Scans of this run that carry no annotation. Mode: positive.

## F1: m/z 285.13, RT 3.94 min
{"ions": {"123.041": 4,"129.016": 4,"164.920": 100,"173.005": 5,"185.078": 4,"197.078": 6,"197.115": 2,"203.066": 2,"203.101": 9,"211.094": 5,"222.968": 2,"229.068": 4,"285.127": 25}}

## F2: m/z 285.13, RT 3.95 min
{"ions": {"123.028": 20,"129.086": 6,"137.099": 16,"140.182": 7,"155.115": 8,"165.023": 11,"179.166": 8,"181.137": 12,"185.075": 42,"197.086": 48,"203.038": 60,"211.134": 33,"225.173": 17,"227.062": 21,"229.049": 100,"239.227": 20,"241.118": 15,"243.206": 7,"253.198": 25,"257.203": 9,"267.170": 60,"268.260": 7}}

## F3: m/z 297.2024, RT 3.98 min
{"ions": {"165.172": 3,"179.109": 6,"181.016": 5,"183.147": 2,"195.108": 18,"196.092": 8,"209.156": 3,"221.084": 2,"223.135": 4,"227.092": 100,"237.144": 3,"239.148": 4,"261.290": 2,"265.181": 6,"279.225": 19}}

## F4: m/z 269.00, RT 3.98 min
{"ions": {"104.992": 100,"123.041": 10,"136.061": 10,"137.064": 6,"140.143": 3,"181.083": 33,"186.995": 25,"195.099": 7,"195.137": 7,"209.078": 2,"209.116": 2,"211.093": 5,"237.108": 3}}

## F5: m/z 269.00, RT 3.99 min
{"ions": {"123.060": 25,"136.106": 4,"137.020": 10,"140.153": 4,"155.161": 3,"169.171": 3,"181.086": 49,"186.976": 100,"193.142": 3,"195.079": 20,"197.090": 3,"209.205": 12,"211.093": 12,"213.144": 3,"221.119": 4,"223.213": 9,"227.194": 3,"233.216": 14,"237.119": 13,"241.132": 4,"251.112": 58,"252.194": 4}}

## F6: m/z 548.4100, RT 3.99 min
{"ions": {"157.133": 2,"171.149": 100,"172.152": 67,"173.164": 49,"376.258": 20,"377.261": 44}}

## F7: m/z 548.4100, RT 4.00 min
{"ions": {"154.124": 3,"156.134": 2,"171.150": 100,"172.135": 72,"173.144": 95,"376.285": 35,"377.285": 43,"531.336": 6}}

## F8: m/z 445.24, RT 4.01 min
{"ions": {"123.041": 24,"137.057": 14,"139.073": 16,"164.920": 15,"179.104": 8,"181.083": 57,"183.063": 20,"195.099": 59,"197.078": 10,"197.115": 15,"237.146": 15,"239.124": 27,"253.140": 59,"255.119": 22,"255.156": 23,"297.165": 14,"311.182": 17,"313.161": 45,"313.196": 20,"371.205": 39,"385.254": 30,"445.239": 100}}

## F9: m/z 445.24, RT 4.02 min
{"ions": {"137.075": 13,"181.079": 36,"195.088": 53,"197.036": 14,"237.142": 14,"239.115": 15,"253.134": 48,"255.238": 24,"269.213": 10,"297.270": 9,"311.240": 25,"313.175": 68,"327.268": 13,"329.207": 10,"333.179": 15,"353.200": 13,"371.186": 100,"385.275": 54,"427.290": 25,"428.426": 15,"429.152": 38,"437.043": 31}}

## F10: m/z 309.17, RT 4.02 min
{"ions": {"115.039": 21,"121.101": 3,"123.041": 4,"155.068": 3,"165.054": 3,"167.066": 3,"175.111": 3,"179.068": 4,"193.083": 5,"193.122": 8,"197.080": 3,"221.117": 65,"235.131": 5,"245.189": 2,"249.146": 3,"251.090": 3,"251.126": 6,"253.143": 63,"263.199": 4,"277.177": 4,"291.191": 4,"309.167": 100}}

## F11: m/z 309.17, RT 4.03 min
{"ions": {"115.111": 7,"123.134": 4,"137.127": 4,"175.192": 5,"179.145": 4,"193.162": 10,"195.134": 7,"221.091": 61,"227.119": 3,"231.274": 5,"233.165": 5,"235.218": 8,"239.184": 8,"249.226": 13,"251.184": 20,"253.142": 100,"259.311": 3,"263.259": 19,"273.290": 5,"277.179": 43,"291.204": 45,"292.198": 3}}

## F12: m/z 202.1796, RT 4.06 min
{"ions": {"62.008": 11,"102.128": 100,"170.197": 2,"172.203": 3,"184.091": 16,"185.153": 28}}

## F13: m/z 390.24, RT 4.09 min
{"ions": {"223.214": 4,"306.207": 100,"307.177": 18,"362.252": 7,"372.214": 3}}

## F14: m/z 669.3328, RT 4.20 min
{"ions": {"277.305": 7,"295.246": 67,"340.084": 23,"649.592": 3,"650.927": 13,"652.288": 100}}

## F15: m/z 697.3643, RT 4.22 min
{"ions": {"323.324": 98,"340.115": 24,"552.413": 2,"623.005": 2,"678.940": 11,"680.351": 100}}

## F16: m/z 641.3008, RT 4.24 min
{"ions": {"249.193": 3,"267.212": 54,"340.058": 23,"423.506": 2,"503.766": 2,"505.427": 2,"622.564": 4,"624.132": 100,"641.299": 12}}

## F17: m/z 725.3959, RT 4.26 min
{"ions": {"333.312": 25,"340.034": 21,"351.328": 100,"578.866": 2,"627.112": 2,"627.773": 3,"666.549": 2,"707.213": 14,"708.348": 58,"716.505": 3,"719.635": 4}}

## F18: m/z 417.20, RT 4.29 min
{"ions": {"202.210": 14,"228.180": 9,"255.260": 14,"285.101": 11,"297.165": 12,"301.074": 16,"305.032": 16,"319.078": 19,"327.083": 15,"334.201": 11,"335.096": 12,"350.354": 11,"356.871": 24,"359.331": 18,"361.351": 20,"372.342": 13,"374.162": 11,"382.442": 20,"399.267": 88,"400.302": 100,"401.349": 19,"408.731": 33}}

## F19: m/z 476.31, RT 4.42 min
{"ions": {"100.111": 69,"101.115": 16,"133.085": 3,"376.258": 45,"377.261": 100}}

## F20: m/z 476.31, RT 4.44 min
{"ions": {"376.408": 100,"377.271": 39,"459.329": 32}}

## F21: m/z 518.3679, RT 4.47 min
{"ions": {"142.159": 35,"143.117": 100,"143.162": 14}}

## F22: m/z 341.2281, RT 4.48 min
{"ions": {"195.109": 41,"271.121": 100,"277.164": 9,"309.247": 5}}

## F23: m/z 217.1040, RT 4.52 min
{"ions": {"83.098": 24,"98.112": 62,"113.077": 29,"125.115": 5,"127.147": 2,"129.037": 9,"138.119": 33,"141.147": 2,"142.187": 2,"153.136": 7,"155.089": 72,"156.128": 36,"159.051": 5,"161.186": 5,"172.129": 24,"173.117": 90,"176.012": 3,"185.226": 3,"187.188": 38,"189.171": 14,"199.122": 100,"200.146": 10}}

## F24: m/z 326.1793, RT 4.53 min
{"ions": {"133.049": 19,"133.085": 100,"165.088": 5,"177.075": 6,"177.112": 12,"221.101": 34,"221.138": 8,"255.155": 2,"309.153": 22,"326.182": 26}}

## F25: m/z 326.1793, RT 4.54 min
{"ions": {"89.064": 4,"133.059": 19,"177.173": 4,"221.072": 33,"309.116": 100}}

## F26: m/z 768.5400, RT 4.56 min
{"ions": {"392.350": 2,"393.256": 3,"398.306": 2,"458.516": 2,"627.742": 2,"701.687": 2,"708.496": 2,"722.419": 2,"725.525": 2,"733.455": 2,"751.450": 100,"752.196": 3,"759.852": 7}}

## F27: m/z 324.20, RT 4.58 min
{"ions": {"138.105": 9,"152.112": 16,"173.058": 18,"183.114": 10,"193.098": 15,"209.196": 12,"211.171": 28,"239.145": 15,"240.147": 20,"249.166": 11,"253.284": 8,"255.151": 100,"264.256": 10,"265.261": 14,"266.169": 11,"267.206": 15,"278.176": 9,"279.248": 17,"289.223": 32,"292.236": 11,"306.200": 61,"307.256": 39}}

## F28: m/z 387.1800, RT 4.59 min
{"ions": {"105.069": 100,"123.041": 3,"175.015": 4,"181.083": 4,"183.062": 9,"195.099": 5,"255.119": 13,"313.161": 3,"331.129": 10}}

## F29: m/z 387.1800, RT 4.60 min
{"ions": {"105.071": 100,"119.039": 7,"127.048": 17,"137.064": 5,"145.081": 5,"171.185": 9,"181.070": 7,"183.095": 12,"195.112": 14,"197.122": 6,"233.157": 6,"245.127": 4,"253.163": 4,"255.109": 33,"263.074": 15,"265.123": 10,"281.115": 44,"313.177": 18,"327.217": 6,"331.146": 63,"357.274": 4,"369.208": 9}}

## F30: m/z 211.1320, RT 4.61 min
{"ions": {"109.092": 3,"123.143": 3,"137.100": 3,"147.086": 41,"149.126": 3,"151.093": 11,"153.146": 8,"165.094": 8,"169.132": 8,"175.075": 13,"183.119": 3,"193.109": 100}}

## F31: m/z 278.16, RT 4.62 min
{"ions": {"92.050": 24,"97.066": 22,"191.074": 24,"192.158": 46,"221.115": 36,"222.120": 100,"260.158": 30}}

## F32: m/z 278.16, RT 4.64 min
{"ions": {"97.078": 4,"109.103": 7,"115.104": 13,"125.046": 6,"127.150": 4,"137.116": 7,"143.140": 10,"169.199": 7,"192.180": 5,"204.197": 16,"205.118": 7,"215.067": 100,"218.154": 5,"220.224": 9,"221.270": 9,"222.168": 20,"232.233": 5,"242.109": 6,"243.107": 33,"250.252": 5,"260.147": 74,"261.176": 42}}

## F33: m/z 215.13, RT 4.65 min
{"ions": {"74.105": 11,"95.114": 8,"97.063": 100,"99.065": 22,"109.095": 4,"115.087": 4,"116.101": 4,"121.142": 12,"123.096": 36,"137.173": 8,"138.093": 8,"141.054": 3,"155.094": 25,"156.104": 7,"157.125": 14,"159.091": 3,"169.161": 5,"179.125": 4,"181.138": 20,"187.155": 11,"197.124": 30,"198.132": 4}}

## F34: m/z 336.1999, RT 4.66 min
{"ions": {"97.122": 11,"121.160": 6,"123.165": 43,"140.079": 8,"141.143": 10,"155.140": 7,"169.134": 9,"173.172": 8,"201.211": 9,"233.195": 5,"251.142": 7,"252.213": 16,"261.039": 6,"276.307": 7,"278.187": 7,"290.355": 9,"291.262": 31,"300.285": 9,"301.240": 26,"304.275": 8,"318.212": 100,"319.194": 60}}

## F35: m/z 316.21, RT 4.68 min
{"ions": {"100.112": 4,"102.091": 43,"115.039": 2,"123.116": 14,"128.106": 2,"159.065": 2,"176.091": 8,"184.169": 2,"216.122": 26,"316.211": 100}}

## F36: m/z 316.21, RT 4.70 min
{"ions": {"100.135": 18,"102.098": 100,"123.085": 20,"176.113": 8,"184.202": 13,"213.113": 3,"216.113": 72,"217.155": 4,"239.231": 3,"253.105": 10,"255.063": 8,"260.221": 6,"270.233": 5,"271.280": 6,"281.246": 8,"283.930": 2,"298.145": 16,"299.156": 25}}

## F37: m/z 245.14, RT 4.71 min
{"ions": {"149.192": 3,"175.200": 3,"185.137": 13,"187.147": 4,"189.182": 4,"199.193": 2,"201.115": 2,"203.142": 10,"209.217": 4,"213.168": 2,"217.263": 6,"227.219": 100,"228.272": 9}}

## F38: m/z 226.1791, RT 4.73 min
{"ions": {"95.085": 6,"97.064": 2,"97.101": 4,"107.085": 5,"109.101": 2,"111.080": 3,"114.091": 3,"121.101": 6,"124.111": 4,"125.095": 2,"128.107": 2,"138.127": 3,"163.147": 28,"173.132": 7,"180.174": 48,"181.158": 15,"190.158": 2,"191.142": 2,"198.185": 20,"208.169": 55,"209.153": 7,"226.179": 100}}

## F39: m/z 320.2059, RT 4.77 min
{"ions": {"113.124": 15,"115.128": 4,"123.053": 10,"125.112": 4,"127.045": 8,"139.166": 10,"155.186": 4,"157.128": 5,"167.145": 6,"169.178": 6,"185.103": 25,"195.065": 5,"227.122": 9,"235.112": 7,"245.079": 9,"267.094": 6,"274.216": 8,"284.243": 5,"285.149": 43,"302.187": 51,"303.173": 98,"320.202": 100}}

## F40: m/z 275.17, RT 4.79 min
{"ions": {"59.081": 33,"149.037": 10,"153.138": 12,"173.164": 5,"177.216": 3,"187.025": 5,"189.223": 6,"191.203": 4,"201.222": 6,"205.111": 3,"215.091": 12,"217.145": 12,"219.133": 65,"229.104": 16,"231.175": 4,"233.100": 21,"239.294": 7,"240.170": 16,"243.021": 4,"247.273": 14,"257.168": 100,"258.116": 92}}

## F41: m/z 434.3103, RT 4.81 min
{"ions": {"127.133": 3,"241.111": 3,"261.173": 3,"270.908": 4,"282.180": 3,"316.117": 3,"332.176": 3,"337.798": 6,"353.277": 3,"359.667": 4,"371.185": 4,"373.169": 5,"376.323": 100,"382.172": 3,"388.181": 5,"389.371": 14,"399.290": 7,"404.295": 4,"406.396": 3,"416.340": 17,"417.331": 17,"426.003": 27}}

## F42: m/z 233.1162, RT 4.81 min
{"ions": {"121.028": 3,"149.059": 79,"187.111": 2,"205.122": 100,"215.106": 2,"233.117": 45}}

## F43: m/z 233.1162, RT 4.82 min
{"ions": {"149.064": 13,"187.116": 6,"205.165": 100,"215.059": 6}}

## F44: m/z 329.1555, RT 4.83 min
{"ions": {"95.066": 6,"123.067": 14,"137.040": 39,"138.151": 3,"139.028": 4,"165.093": 5,"175.051": 3,"181.097": 20,"183.087": 31,"195.106": 18,"197.101": 38,"237.208": 5,"239.103": 9,"250.990": 16,"253.028": 29,"255.136": 100,"269.139": 13,"271.125": 4,"283.180": 4,"297.146": 5,"311.215": 19,"312.222": 7}}

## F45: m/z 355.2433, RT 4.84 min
{"ions": {"165.118": 6,"195.120": 54,"209.208": 3,"241.170": 100,"247.146": 2,"277.204": 13,"285.164": 78,"309.240": 5,"323.208": 2,"337.212": 4}}

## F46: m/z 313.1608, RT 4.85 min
{"ions": {"95.046": 3,"99.091": 3,"123.041": 15,"137.057": 4,"138.065": 11,"140.143": 5,"151.072": 3,"181.083": 100,"183.062": 55,"195.099": 15,"239.126": 2,"255.119": 17,"255.156": 2,"283.114": 4,"313.161": 98}}

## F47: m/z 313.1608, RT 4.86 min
{"ions": {"123.103": 16,"137.004": 19,"138.100": 9,"140.144": 6,"155.168": 5,"169.077": 5,"181.062": 100,"183.066": 40,"195.064": 47,"197.123": 8,"205.027": 5,"225.252": 7,"237.145": 5,"239.119": 17,"253.179": 16,"255.071": 69,"267.199": 12,"271.219": 6,"277.277": 13,"281.108": 8,"295.162": 60,"296.137": 5}}

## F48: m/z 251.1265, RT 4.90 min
{"ions": {"111.044": 5,"117.090": 8,"123.080": 19,"125.059": 7,"140.143": 9,"147.116": 6,"149.059": 52,"149.096": 5,"151.072": 18,"160.096": 6,"161.100": 11,"167.106": 14,"187.147": 6,"191.142": 7,"193.083": 11,"193.122": 5,"205.122": 73,"209.118": 8,"221.151": 12,"233.117": 100,"233.152": 17,"251.125": 55}}

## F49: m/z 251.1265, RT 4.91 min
{"ions": {"59.024": 7,"117.093": 18,"123.083": 9,"140.165": 2,"175.122": 17,"191.152": 3,"193.132": 5,"205.175": 3,"209.129": 11,"215.145": 3,"233.152": 100}}

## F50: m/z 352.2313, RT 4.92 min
{"ions": {"95.130": 14,"97.080": 46,"101.086": 26,"111.043": 19,"113.050": 59,"115.115": 8,"123.077": 26,"137.145": 9,"139.127": 6,"141.117": 9,"171.179": 8,"177.204": 8,"179.193": 10,"231.092": 8,"255.187": 22,"271.049": 7,"278.233": 21,"289.141": 100,"293.279": 6,"317.334": 15,"334.241": 91,"335.293": 21}}

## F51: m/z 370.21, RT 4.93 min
{"ions": {"89.039": 7,"133.070": 7,"177.117": 18,"221.047": 5,"265.152": 22,"352.134": 8,"353.157": 100}}

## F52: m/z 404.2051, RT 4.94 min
{"ions": {"123.108": 3,"137.130": 3,"183.180": 3,"195.054": 3,"197.020": 6,"198.121": 5,"211.178": 3,"212.155": 3,"255.138": 4,"256.193": 5,"271.213": 3,"272.210": 4,"312.269": 2,"323.260": 3,"329.279": 4,"330.229": 12,"341.147": 13,"359.173": 45,"369.299": 8,"376.293": 7,"386.293": 20,"387.239": 100}}

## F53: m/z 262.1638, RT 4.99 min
{"ions": {"115.073": 9,"129.089": 10,"131.159": 9,"140.070": 11,"148.075": 13,"149.059": 35,"162.202": 9,"181.104": 9,"188.107": 20,"202.121": 40,"204.101": 35,"213.191": 10,"216.147": 13,"217.118": 12,"217.966": 9,"230.117": 100,"244.141": 31,"244.168": 13}}

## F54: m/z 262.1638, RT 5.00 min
{"ions": {"97.063": 19,"99.135": 13,"109.097": 16,"111.124": 14,"113.112": 12,"127.052": 13,"139.110": 11,"149.116": 15,"171.049": 5,"185.211": 11,"189.231": 5,"202.229": 9,"204.252": 10,"205.202": 6,"206.222": 11,"216.268": 12,"217.185": 44,"227.038": 48,"230.229": 9,"235.295": 8,"244.200": 50,"245.129": 100}}

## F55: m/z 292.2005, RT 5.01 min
{"ions": {"97.134": 8,"113.101": 5,"169.096": 17,"189.244": 5,"209.142": 90,"210.125": 27,"215.133": 4,"218.210": 6,"219.190": 10,"221.121": 16,"222.249": 9,"229.115": 12,"232.211": 5,"233.253": 8,"235.256": 6,"241.154": 4,"246.225": 6,"247.264": 11,"256.310": 5,"257.232": 8,"274.200": 72,"275.172": 100}}

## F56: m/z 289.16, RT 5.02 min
{"ions": {"135.131": 2,"145.109": 3,"149.102": 4,"187.156": 3,"201.241": 2,"203.077": 2,"205.149": 2,"215.096": 4,"217.154": 3,"219.127": 3,"225.218": 3,"227.271": 2,"229.206": 6,"231.140": 4,"233.190": 6,"243.162": 12,"253.262": 8,"254.194": 4,"259.220": 3,"261.147": 7,"271.198": 100,"272.162": 13}}

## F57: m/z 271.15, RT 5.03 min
{"ions": {"101.122": 7,"113.088": 52,"123.136": 10,"131.102": 7,"137.089": 13,"138.128": 10,"139.070": 18,"165.128": 7,"169.112": 14,"171.095": 28,"183.124": 9,"197.170": 22,"211.178": 43,"213.136": 7,"215.072": 14,"225.143": 21,"227.246": 7,"229.252": 7,"235.127": 16,"239.207": 14,"253.192": 100,"254.169": 18}}

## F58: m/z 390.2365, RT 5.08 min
{"ions": {"223.136": 4,"306.207": 100,"307.173": 17,"362.264": 5,"372.317": 3}}

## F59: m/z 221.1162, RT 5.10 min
{"ions": {"99.044": 30,"102.091": 3,"123.080": 2,"123.116": 3,"137.059": 3,"139.072": 5,"149.059": 5,"151.072": 4,"151.111": 2,"161.096": 3,"161.132": 3,"163.111": 5,"165.054": 19,"175.075": 2,"175.111": 8,"179.106": 12,"179.143": 2,"193.085": 5,"193.122": 7,"203.106": 11,"203.143": 3,"221.117": 100}}

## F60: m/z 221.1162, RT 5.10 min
{"ions": {"99.059": 94,"119.133": 2,"121.131": 4,"123.140": 8,"125.134": 5,"135.126": 3,"137.104": 2,"145.178": 2,"147.128": 4,"149.089": 7,"151.068": 7,"161.115": 16,"163.127": 20,"165.148": 45,"175.192": 13,"177.120": 4,"179.108": 14,"185.217": 2,"193.155": 12,"203.146": 100,"221.116": 20}}

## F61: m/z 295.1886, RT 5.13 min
{"ions": {"99.115": 7,"119.110": 6,"123.098": 27,"135.148": 12,"137.084": 24,"139.109": 6,"149.147": 18,"157.015": 15,"159.113": 24,"161.156": 6,"165.103": 8,"177.176": 23,"179.139": 21,"219.175": 8,"221.145": 20,"222.193": 13,"235.184": 12,"237.255": 16,"249.237": 9,"259.325": 14,"277.219": 100,"278.179": 21}}

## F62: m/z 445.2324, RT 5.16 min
{"ions": {"123.041": 19,"137.057": 25,"138.065": 6,"139.072": 14,"140.080": 8,"151.072": 7,"181.083": 69,"183.062": 35,"195.099": 100,"197.078": 10,"197.114": 11,"237.146": 24,"239.125": 36,"253.140": 95,"255.120": 21,"255.156": 6,"297.166": 13,"311.182": 28,"313.161": 64,"313.197": 16,"371.203": 77,"385.254": 15}}

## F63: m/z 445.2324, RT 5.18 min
{"ions": {"123.072": 7,"137.023": 20,"181.084": 28,"183.129": 11,"195.111": 66,"197.182": 7,"237.121": 12,"239.215": 12,"253.142": 66,"255.104": 13,"295.146": 6,"311.196": 25,"313.205": 48,"327.233": 9,"329.209": 7,"371.217": 100,"385.308": 27,"387.273": 6,"415.214": 12,"427.292": 15,"428.457": 6,"429.222": 8}}

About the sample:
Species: Homo sapiens
Mass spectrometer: LTQ Orbitrap Velos
Extract: MPLEx chloroform phase (lipids)
Method: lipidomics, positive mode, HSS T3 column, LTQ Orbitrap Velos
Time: 36 h
Material: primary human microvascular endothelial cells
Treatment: mock infection
Study: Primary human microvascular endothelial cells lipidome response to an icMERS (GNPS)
